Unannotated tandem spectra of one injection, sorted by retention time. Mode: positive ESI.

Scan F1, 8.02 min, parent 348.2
Masse 151.1, Int. 14; Masse 187.1, Int. 14; Masse 219.2, Int. 100; Masse 220.2, Int. 13; Masse 245.1, Int. 15; Masse 312.1, Int. 15; Masse 317.1, Int. 24; Masse 335.1, Int. 34; Masse 336.2, Int. 22; Masse 348.2, Int. 29

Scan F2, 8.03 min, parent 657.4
Masse 267.1, Int. 54; Masse 268.1, Int. 14; Masse 323.2, Int. 100; Masse 324.2, Int. 12; Masse 380.2, Int. 12; Masse 415.2, Int. 39; Masse 433.2, Int. 24; Masse 471.2, Int. 25; Masse 478.0, Int. 11; Masse 527.3, Int. 15

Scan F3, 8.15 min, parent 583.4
Masse 239.2, Int. 12; Masse 278.1, Int. 8; Masse 286.2, Int. 12; Masse 357.2, Int. 9; Masse 385.2, Int. 34; Masse 413.2, Int. 9; Masse 421.2, Int. 20; Masse 437.3, Int. 39; Masse 581.4, Int. 13; Masse 583.4, Int. 100

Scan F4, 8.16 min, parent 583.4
Masse 169.0, Int. 14; Masse 239.2, Int. 35; Masse 267.2, Int. 15; Masse 286.2, Int. 14; Masse 385.2, Int. 33; Masse 386.2, Int. 14; Masse 437.3, Int. 58; Masse 438.3, Int. 22; Masse 581.4, Int. 20; Masse 583.4, Int. 100

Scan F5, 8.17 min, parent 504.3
Masse 190.1, Int. 14; Masse 206.1, Int. 11; Masse 216.1, Int. 13; Masse 236.1, Int. 24; Masse 332.2, Int. 17; Masse 392.2, Int. 17; Masse 444.3, Int. 42; Masse 445.3, Int. 15; Masse 502.3, Int. 27; Masse 504.3, Int. 100

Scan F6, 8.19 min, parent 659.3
Masse 171.1, Int. 10; Masse 231.8, Int. 10; Masse 286.2, Int. 17; Masse 293.1, Int. 10; Masse 339.1, Int. 10; Masse 354.8, Int. 10; Masse 476.7, Int. 11; Masse 604.0, Int. 12; Masse 621.0, Int. 10; Masse 659.3, Int. 100

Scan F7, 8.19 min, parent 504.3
Masse 218.1, Int. 15; Masse 236.1, Int. 35; Masse 237.1, Int. 16; Masse 252.1, Int. 14; Masse 254.1, Int. 23; Masse 342.9, Int. 12; Masse 392.2, Int. 27; Masse 444.3, Int. 34; Masse 445.3, Int. 20; Masse 504.3, Int. 100

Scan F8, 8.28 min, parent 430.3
Masse 120.1, Int. 7; Masse 122.1, Int. 8; Masse 141.8, Int. 7; Masse 166.1, Int. 9; Masse 318.2, Int. 77; Masse 319.2, Int. 11; Masse 331.2, Int. 11; Masse 374.2, Int. 17; Masse 428.3, Int. 9; Masse 430.3, Int. 100

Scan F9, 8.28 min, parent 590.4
Masse 260.1, Int. 12; Masse 278.1, Int. 13; Masse 295.2, Int. 85; Masse 313.2, Int. 100; Masse 314.2, Int. 17; Masse 331.2, Int. 84; Masse 530.3, Int. 30; Masse 531.3, Int. 13; Masse 588.3, Int. 17; Masse 590.4, Int. 91

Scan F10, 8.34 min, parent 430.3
Masse 120.1, Int. 11; Masse 121.1, Int. 4; Masse 166.1, Int. 5; Masse 244.1, Int. 7; Masse 262.1, Int. 6; Masse 312.8, Int. 3; Masse 318.2, Int. 66; Masse 319.2, Int. 10; Masse 374.2, Int. 5; Masse 430.3, Int. 100

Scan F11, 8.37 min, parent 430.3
Masse 162.8, Int. 11; Masse 217.1, Int. 11; Masse 279.1, Int. 11; Masse 318.2, Int. 87; Masse 319.2, Int. 13; Masse 331.2, Int. 10; Masse 374.2, Int. 13; Masse 396.2, Int. 11; Masse 420.2, Int. 11; Masse 430.3, Int. 100

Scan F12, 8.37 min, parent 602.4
Masse 246.1, Int. 7; Masse 274.1, Int. 17; Masse 292.1, Int. 21; Masse 293.1, Int. 6; Masse 321.2, Int. 7; Masse 348.2, Int. 6; Masse 366.2, Int. 8; Masse 542.3, Int. 19; Masse 543.3, Int. 9; Masse 602.3, Int. 100

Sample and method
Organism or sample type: Pseudomonas aeruginosa
Mass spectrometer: maXis
Method: maXis
Extract: crude extract
Strain: clinical isolate
Data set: Pseudomonas aeruginosa clinic isolates crude extraction Dataset
